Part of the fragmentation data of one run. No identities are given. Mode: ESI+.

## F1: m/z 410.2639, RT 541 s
105.0646|0.031
121.0654|0.259
122.0709|0.037
272.1984|0.063
290.2062|0.193
291.2126|0.056
410.2649|1.000

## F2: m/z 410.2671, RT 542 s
99.0441|0.059
121.0638|0.459
122.0659|0.052
272.1986|0.056
290.2105|0.330
296.1578|0.046
330.1393|0.055
410.2681|1.000

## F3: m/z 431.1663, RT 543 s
77.0402|0.048
139.0692|0.063
166.0602|0.048
167.0711|1.000
179.0399|0.091
181.0467|0.109
181.0826|0.184
195.0643|0.454
196.0697|0.083
219.1026|0.116
358.3191|0.051
383.1478|0.055
413.1668|0.053
431.1687|0.082

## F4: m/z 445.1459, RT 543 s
153.0528|0.073
165.0553|0.685
166.0580|0.206
167.0685|0.105
179.0335|1.000
181.0851|0.983
182.0896|0.109
195.0666|0.809
196.0698|0.133
197.0798|0.092
219.0675|0.450
231.0650|0.080
235.0957|0.528
236.0951|0.072
247.0568|0.154
247.1023|0.112
263.0873|0.145
369.1172|0.085
415.1384|0.739
416.1387|0.139
417.1271|0.073
445.1481|0.085

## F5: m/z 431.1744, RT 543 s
107.0474|0.049
139.0778|0.067
166.0654|0.049
167.0682|1.000
168.0711|0.059
181.0547|0.131
181.0853|0.239
188.0711|0.041
195.0643|0.349
196.0740|0.044
217.0463|0.046
219.0928|0.080
369.1407|0.052
380.1170|0.042
401.2267|0.042
431.1705|0.057

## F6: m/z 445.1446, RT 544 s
165.0539|0.795
166.0603|0.178
169.0835|0.097
179.0333|0.999
180.0362|0.069
181.0862|0.900
182.0843|0.140
191.0709|0.047
195.0646|1.000
196.0679|0.102
197.0815|0.057
207.1018|0.058
219.0669|0.467
231.0659|0.120
235.0949|0.441
247.0593|0.209
248.0644|0.047
263.0882|0.192
369.1351|0.048
415.1364|0.682
416.1410|0.171
427.1401|0.053

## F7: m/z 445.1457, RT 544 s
165.0550|0.699
166.0589|0.176
169.0856|0.079
179.0337|1.000
180.0386|0.088
181.0463|0.092
181.0861|0.819
182.0913|0.081
191.0654|0.060
195.0649|0.908
196.0683|0.080
197.0796|0.070
207.1015|0.056
219.0657|0.363
220.0683|0.088
235.0960|0.611
236.1014|0.112
247.0585|0.242
263.0937|0.177
385.1314|0.089
415.1368|0.731
416.1426|0.154

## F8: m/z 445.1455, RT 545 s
165.0545|0.811
166.0598|0.129
169.0876|0.057
179.0333|1.000
180.0363|0.068
181.0475|0.106
181.0853|0.813
182.0903|0.065
191.0736|0.058
195.0661|0.914
196.0687|0.085
197.0817|0.074
207.1054|0.049
219.0655|0.461
235.0970|0.484
236.1025|0.091
247.0604|0.178
263.0917|0.154
369.1349|0.063
385.1272|0.061
415.1375|0.784
416.1391|0.210

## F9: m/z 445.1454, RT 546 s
165.0546|0.757
166.0622|0.168
179.0335|1.000
180.0382|0.084
181.0487|0.108
181.0859|0.837
182.0887|0.071
191.0702|0.059
195.0648|0.909
196.0666|0.106
197.0774|0.072
207.1007|0.064
219.0655|0.461
220.0707|0.064
235.0972|0.626
236.1009|0.099
247.0598|0.239
263.0925|0.238
369.1393|0.060
385.1238|0.078
415.1388|0.839
416.1436|0.223

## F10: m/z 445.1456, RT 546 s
165.0544|0.799
166.0618|0.176
169.0855|0.069
179.0344|0.907
180.0372|0.088
181.0854|0.910
182.0878|0.064
191.0705|0.071
195.0641|1.000
196.0685|0.123
197.0798|0.069
207.1004|0.075
219.0645|0.509
220.0660|0.099
235.0957|0.647
236.0991|0.085
247.0587|0.276
263.0888|0.194
369.1311|0.051
385.1270|0.062
415.1386|0.892
416.1408|0.228

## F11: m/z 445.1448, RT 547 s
165.0543|0.781
166.0603|0.161
169.0844|0.059
179.0346|1.000
180.0370|0.065
181.0531|0.101
181.0851|0.821
182.0902|0.091
191.0697|0.057
195.0648|0.974
196.0683|0.080
197.0783|0.057
207.1014|0.066
219.0651|0.491
220.0700|0.064
235.0950|0.580
236.0992|0.077
247.0627|0.215
263.0894|0.219
385.1344|0.056
415.1378|0.863
416.1419|0.212

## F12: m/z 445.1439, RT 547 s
165.0543|0.787
166.0601|0.152
169.0869|0.066
179.0338|1.000
180.0381|0.084
181.0847|0.776
182.0905|0.073
191.0687|0.071
195.0659|0.997
196.0714|0.097
197.0786|0.075
207.1038|0.069
219.0648|0.540
220.0707|0.074
235.0960|0.640
236.1013|0.091
247.0609|0.245
263.0941|0.176
369.1393|0.053
385.1281|0.084
415.1395|0.948
416.1429|0.211

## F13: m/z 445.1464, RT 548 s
165.0546|0.774
166.0607|0.183
179.0337|1.000
180.0368|0.087
181.0511|0.125
181.0857|0.743
182.0888|0.082
191.0703|0.058
195.0650|0.987
196.0678|0.090
197.0783|0.085
207.1016|0.057
219.0647|0.440
220.0703|0.057
235.0965|0.573
236.0972|0.072
247.0592|0.245
263.0919|0.164
369.1285|0.054
385.1289|0.069
415.1389|0.921
416.1418|0.222

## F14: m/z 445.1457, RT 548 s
165.0546|0.793
166.0591|0.191
169.0884|0.077
179.0346|0.950
180.0359|0.099
181.0496|0.091
181.0853|0.748
182.0875|0.108
191.0686|0.062
195.0648|1.000
196.0694|0.111
197.0794|0.064
207.0984|0.067
219.0647|0.497
220.0704|0.082
235.0967|0.605
236.0999|0.103
247.0578|0.278
263.0903|0.194
369.1281|0.070
415.1371|0.955
416.1424|0.220

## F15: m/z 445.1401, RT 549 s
153.0521|0.062
165.0547|0.634
166.0591|0.162
169.0870|0.063
179.0333|1.000
180.0371|0.072
181.0851|0.769
182.0882|0.072
195.0653|0.917
196.0668|0.105
197.0813|0.053
207.0997|0.078
219.0662|0.454
220.0696|0.054
235.0956|0.552
236.0983|0.068
247.0602|0.271
263.0888|0.208
369.1277|0.048
385.1284|0.070
415.1378|0.921
416.1393|0.229

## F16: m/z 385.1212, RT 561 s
122.0375|0.051
137.0590|1.000
138.0636|0.108
165.0586|0.115
193.0744|0.061
203.0654|0.074
231.0612|0.069
231.1110|0.049
355.1132|0.120
356.1213|0.063

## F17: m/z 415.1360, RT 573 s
165.0550|1.000
166.0556|0.099
167.0663|0.194
179.0355|0.229
181.0496|0.441
181.1247|0.052
182.0549|0.051
195.0647|0.066
233.0947|0.046
245.0790|0.049
380.1478|0.048

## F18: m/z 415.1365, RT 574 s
135.0482|0.057
151.0367|0.065
165.0560|1.000
166.0513|0.117
167.0678|0.229
168.0861|0.061
179.0330|0.200
181.0494|0.682
182.0527|0.069
231.0588|0.053
236.1009|0.063
320.0891|0.085
397.1802|0.071

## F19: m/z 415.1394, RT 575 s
107.0484|0.045
165.0554|1.000
166.0580|0.181
167.0691|0.251
173.0461|0.052
179.0333|0.244
181.0478|0.511
193.0572|0.050
195.0652|0.050
315.1194|0.043
379.1090|0.102
397.1183|0.058

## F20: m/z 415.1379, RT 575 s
107.0500|0.062
151.0378|0.051
165.0549|1.000
166.0594|0.116
167.0692|0.333
168.0744|0.054
173.0550|0.054
179.0325|0.219
181.0510|0.740
182.0563|0.053
193.0683|0.066
195.0651|0.069
367.1098|0.051
369.1331|0.067
379.1049|0.056
379.1558|0.068
381.0895|0.054

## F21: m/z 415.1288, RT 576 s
107.0537|0.047
165.0560|1.000
166.0583|0.140
167.0687|0.321
179.0336|0.116
181.0497|0.572
193.0492|0.050
195.0636|0.051
255.0529|0.053
341.1283|0.042
369.1431|0.049
379.1107|0.062
384.1693|0.043
386.1689|0.053

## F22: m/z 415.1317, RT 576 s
107.0562|0.045
165.0529|1.000
166.0558|0.091
167.0686|0.187
173.0586|0.043
179.0329|0.130
181.0501|0.548
182.0574|0.070
233.0738|0.066
321.0620|0.046
337.1711|0.046
348.1634|0.042
352.1360|0.042
367.1006|0.042
379.1142|0.063
397.1321|0.069

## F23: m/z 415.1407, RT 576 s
153.0532|0.063
165.0527|1.000
166.0558|0.065
167.0680|0.168
179.0305|0.111
181.0500|0.529
182.0539|0.072
203.0603|0.052
397.1275|0.051

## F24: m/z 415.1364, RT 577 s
145.0604|0.044
150.0297|0.042
165.0540|1.000
166.0582|0.139
167.0684|0.166
168.0737|0.062
168.1061|0.041
179.0349|0.146
181.0472|0.535
182.0518|0.091
193.0482|0.062
203.0696|0.048
209.1269|0.047
234.0734|0.043
236.1083|0.041
247.0957|0.043
342.1076|0.043
379.1238|0.104

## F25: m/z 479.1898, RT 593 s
99.0420|0.062
176.0816|0.266
177.0889|0.125
179.0389|0.051
189.1174|0.056
192.0683|0.115
195.0659|0.316
205.0831|0.118
207.1012|1.000
208.1048|0.157
221.1147|0.099
235.1251|0.079
236.1073|0.072
236.1398|0.056
249.1064|0.094
252.0955|0.060
267.1256|0.197
281.0984|0.066

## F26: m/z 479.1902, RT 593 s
176.0820|0.349
177.0839|0.080
192.0774|0.074
195.0627|0.378
196.0677|0.045
204.0758|0.080
205.0893|0.080
207.1033|1.000
208.1068|0.104
219.0989|0.048
220.1184|0.049
221.1165|0.059
222.0891|0.057
231.1006|0.060
235.0955|0.048
236.1056|0.065
249.1129|0.067
250.1365|0.051
255.0936|0.052
267.1191|0.271
268.1293|0.047
281.0944|0.101

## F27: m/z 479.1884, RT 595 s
175.0775|0.074
176.0816|0.322
177.0885|0.110
179.0269|0.079
189.0909|0.056
192.0782|0.189
195.0671|0.455
196.0634|0.041
205.0909|0.100
207.1011|1.000
208.1006|0.241
221.1140|0.108
249.0769|0.056
249.1127|0.138
267.1232|0.263
268.1200|0.061
281.1095|0.047

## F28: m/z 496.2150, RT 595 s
99.0442|0.081
176.0873|0.138
177.0871|0.070
192.0795|0.051
195.0634|0.150
207.1017|1.000
208.1021|0.168
219.1036|0.041
236.1124|0.052
249.1087|0.081
267.1209|0.326

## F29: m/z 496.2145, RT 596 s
99.0450|0.138
176.0837|0.093
177.0854|0.056
192.0743|0.060
195.0645|0.178
204.0712|0.045
207.1015|1.000
208.1022|0.081
231.1082|0.042
236.0939|0.046
249.1179|0.081
267.1232|0.379
268.1245|0.070

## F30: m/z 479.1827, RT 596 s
99.0439|0.099
161.0577|0.040
175.0747|0.053
176.0813|0.303
177.0925|0.052
179.1104|0.047
189.0906|0.058
190.0979|0.054
192.0764|0.101
195.0665|0.507
196.0702|0.049
205.0875|0.054
207.1006|1.000
208.1042|0.102
219.0950|0.088
221.1169|0.045
236.1050|0.060
249.1168|0.126
267.1212|0.244
268.1202|0.064

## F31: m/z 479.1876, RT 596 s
99.0442|0.104
175.0762|0.088
176.0832|0.228
177.0882|0.086
192.0766|0.078
195.0656|0.542
196.0704|0.073
204.0752|0.051
205.0839|0.068
207.1016|1.000
207.1926|0.042
208.1102|0.098
219.0909|0.091
249.0755|0.106
249.1112|0.137
249.1522|0.063
267.0900|0.130
267.1214|0.223
267.1822|0.048

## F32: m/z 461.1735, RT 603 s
97.0681|0.061
154.0599|0.049
167.0789|0.049
169.0885|0.046
173.0555|0.061
181.0866|0.229
182.0903|0.046
189.0918|0.089
191.0688|0.063
195.0657|1.000
196.0694|0.058
197.0887|0.081
219.0622|0.065
220.1004|0.049
231.0600|0.045
247.0943|0.187
249.0782|0.207
262.1045|0.051
265.1079|0.216
369.1296|0.062
397.1335|0.066
398.1432|0.046

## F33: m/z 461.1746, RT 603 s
169.0876|0.052
181.0882|0.227
189.0906|0.203
190.0981|0.052
195.0656|1.000
196.0681|0.144
197.0774|0.110
197.1119|0.062
219.0969|0.061
225.0752|0.071
247.0963|0.157
248.0992|0.043
249.0759|0.069
265.1038|0.095
369.1369|0.099
397.1354|0.045

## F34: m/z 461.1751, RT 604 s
181.0864|0.129
189.0918|0.128
195.0642|1.000
196.0685|0.092
197.0795|0.102
247.0946|0.130
265.1031|0.056
369.1345|0.051

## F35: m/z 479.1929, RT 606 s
135.0959|0.060
175.0722|0.082
176.0862|0.243
177.0898|0.113
179.0348|0.246
181.0818|0.140
192.0762|0.072
195.0653|0.748
196.0650|0.100
205.0927|0.065
206.0981|0.054
207.1014|1.000
208.1045|0.184
218.0991|0.072
219.0991|0.104
247.0923|0.153
249.1125|0.202
251.1158|0.081
265.1106|0.222
267.1161|0.140
268.1360|0.056
283.1184|0.220

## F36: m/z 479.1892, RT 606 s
99.0444|0.085
175.0698|0.080
176.0836|0.345
177.0944|0.122
179.0319|0.149
181.0933|0.090
189.0914|0.118
190.1211|0.083
192.0794|0.088
195.0648|0.605
196.0756|0.091
204.0741|0.070
205.0854|0.102
207.1011|1.000
208.1056|0.146
219.0989|0.070
231.1054|0.103
247.0868|0.082
249.1129|0.112
265.1063|0.267
267.1198|0.189
283.1146|0.125

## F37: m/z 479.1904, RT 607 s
99.0464|0.073
176.0832|0.357
177.0896|0.059
179.0329|0.323
180.0366|0.078
181.0899|0.136
188.0946|0.060
189.0878|0.106
190.0935|0.062
192.0888|0.161
195.0630|0.586
207.1007|1.000
208.1062|0.128
221.1622|0.074
235.0925|0.082
236.0972|0.084
249.1087|0.134
250.0670|0.058
265.1056|0.234
266.1069|0.059
267.1265|0.232
283.1173|0.204

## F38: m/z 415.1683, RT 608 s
151.0751|1.000
152.0789|0.105
165.0547|0.457
166.0593|0.143
179.0699|0.049
181.0864|0.582
182.0894|0.048
189.0880|0.043
195.0657|0.295
219.1002|0.087
249.1092|0.043
385.1648|0.100

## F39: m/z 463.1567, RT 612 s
99.0541|0.060
149.0599|0.055
176.0845|0.150
177.0864|0.070
179.0361|0.130
180.0413|0.075
188.0767|0.060
192.0761|0.095
195.0636|0.107
204.0838|0.073
205.0861|0.125
207.1019|1.000
208.1050|0.100
221.1118|0.073
222.0905|0.067
231.0681|0.056
235.0975|0.083
249.1102|0.090
265.0905|0.058
267.1226|0.249
398.1442|0.057

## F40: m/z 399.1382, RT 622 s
151.0748|1.000
152.0785|0.043
165.0567|0.112
173.0585|0.049
179.0328|0.129
203.0705|0.068
369.1381|0.082
399.1418|0.049

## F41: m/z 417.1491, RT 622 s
95.0476|0.060
151.0789|0.237
165.0543|0.563
179.0343|1.000
180.0386|0.124
181.0503|0.117
189.0875|0.083
195.0602|0.094
203.0668|0.087
203.1066|0.099
205.0850|0.057
217.0855|0.132
219.0715|0.061
231.0748|0.221
243.0608|0.058
261.0699|0.080
339.1250|0.103
350.1004|0.112
351.1229|0.126
369.1255|0.077
370.1452|0.068
399.1446|0.142

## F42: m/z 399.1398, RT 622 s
151.0759|1.000
152.0779|0.132
165.0509|0.163
173.0534|0.043
179.0341|0.129
203.0679|0.047
231.0602|0.072
369.1284|0.112
369.1696|0.093
370.1390|0.045

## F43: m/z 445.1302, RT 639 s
166.0623|0.112
181.0857|1.000
182.0892|0.108
195.0652|0.687
196.0684|0.077
219.1028|0.068
247.0972|0.054

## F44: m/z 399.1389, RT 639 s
151.0755|1.000
152.0803|0.111
153.0824|0.043
165.0527|0.338
173.0586|0.049
179.0332|0.086
189.0912|0.054
203.0709|0.059
233.0773|0.050
369.1310|0.110
399.1389|0.074

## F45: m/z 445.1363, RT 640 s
166.0612|0.126
181.0856|1.000
182.0892|0.110
195.0648|0.764
196.0694|0.073
219.0987|0.062
247.0979|0.058

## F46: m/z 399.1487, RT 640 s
151.0749|1.000
152.0803|0.080
165.0545|0.237
166.0583|0.043
173.0558|0.045
179.0382|0.090
231.0601|0.046
369.1328|0.103
399.1465|0.058

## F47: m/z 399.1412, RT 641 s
151.0748|1.000
152.0790|0.123
152.1074|0.048
165.0551|0.354
166.0552|0.051
173.0563|0.050
179.0327|0.173
181.0850|0.041
203.0672|0.064
231.0570|0.062
369.1355|0.110
370.1334|0.049

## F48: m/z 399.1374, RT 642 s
149.0272|0.042
151.0754|1.000
152.0787|0.123
165.0559|0.528
166.0607|0.063
173.0641|0.057
179.0327|0.160
181.0826|0.058
203.0732|0.065
231.0633|0.095
233.0759|0.060
369.1347|0.076

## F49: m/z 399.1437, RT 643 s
151.0750|1.000
152.0808|0.057
165.0559|0.303
166.0635|0.066
173.0577|0.069
179.0324|0.198
203.0646|0.041
231.0674|0.076
233.0770|0.048
351.1164|0.043
369.1293|0.083
399.1400|0.064

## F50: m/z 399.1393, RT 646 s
151.0756|1.000
152.0799|0.108
165.0555|0.226
179.0326|0.137
203.0692|0.045
231.0634|0.049
369.1341|0.091

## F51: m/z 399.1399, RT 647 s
151.0745|1.000
152.0785|0.106
165.0551|0.302
179.0334|0.099
203.0696|0.043
231.0644|0.052
369.1363|0.079
399.1353|0.045

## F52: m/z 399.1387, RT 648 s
151.0749|1.000
152.0798|0.097
165.0546|0.299
166.0565|0.041
179.0327|0.135
231.0643|0.064
369.1321|0.077
399.1438|0.057

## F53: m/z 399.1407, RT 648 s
151.0750|1.000
152.0802|0.095
165.0555|0.346
179.0343|0.123
231.0626|0.055
369.1310|0.092
399.1449|0.046

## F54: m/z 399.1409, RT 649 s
151.0749|1.000
152.0809|0.105
165.0542|0.503
166.0575|0.062
173.0598|0.042
179.0352|0.128
203.0685|0.074
231.0629|0.048
369.1287|0.064
399.1445|0.044

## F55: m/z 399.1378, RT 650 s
151.0754|1.000
152.0771|0.115
165.0545|0.603
166.0582|0.066
179.0345|0.134
203.0698|0.045
231.0645|0.044
369.1343|0.104
399.1421|0.043

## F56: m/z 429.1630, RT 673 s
165.0546|1.000
166.0603|0.156
179.0341|0.261
181.0864|0.289
195.0651|0.564
196.0688|0.058
393.1330|0.046

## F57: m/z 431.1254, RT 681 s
165.0553|1.000
166.0594|0.408
167.0684|0.046
179.0338|0.641
180.0379|0.144
181.0866|0.734
182.0896|0.210
193.0488|0.058
195.0652|0.692
196.0678|0.150
231.0633|0.043
393.1258|0.043
394.1321|0.041
411.1371|0.041

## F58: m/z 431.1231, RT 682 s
165.0547|1.000
166.0596|0.309
167.0642|0.044
179.0337|0.497
180.0356|0.096
181.0858|0.550
182.0895|0.149
193.0503|0.058
195.0658|0.500
196.0683|0.088
393.1351|0.045

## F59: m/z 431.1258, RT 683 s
165.0545|1.000
166.0601|0.334
167.0687|0.047
179.0343|0.588
180.0375|0.147
181.0851|0.579
182.0874|0.128
193.0497|0.043
195.0649|0.575
196.0728|0.093
411.1480|0.045

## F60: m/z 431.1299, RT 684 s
165.0539|1.000
166.0594|0.291
167.0685|0.043
179.0340|0.508
180.0396|0.086
181.0856|0.451
182.0885|0.117
195.0655|0.455
196.0695|0.110

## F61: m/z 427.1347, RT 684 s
165.0544|1.000
166.0612|0.116
179.0343|0.403
181.0864|0.445
195.0643|0.547
393.1319|0.061

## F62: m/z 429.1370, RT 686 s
165.0549|1.000
166.0594|0.132
179.0341|0.294
181.0857|0.282
195.0653|0.514
196.0673|0.061
393.1313|0.056

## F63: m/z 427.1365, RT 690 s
165.0544|1.000
166.0595|0.090
179.0333|0.270
181.0857|0.340
195.0656|0.561
393.1310|0.041

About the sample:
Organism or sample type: Leucophyllum frutescens
Acquired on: micrOTOF-Q II
Sample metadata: phylogenetic clade: o; setting: non-Australian; material: leaf extract
Study: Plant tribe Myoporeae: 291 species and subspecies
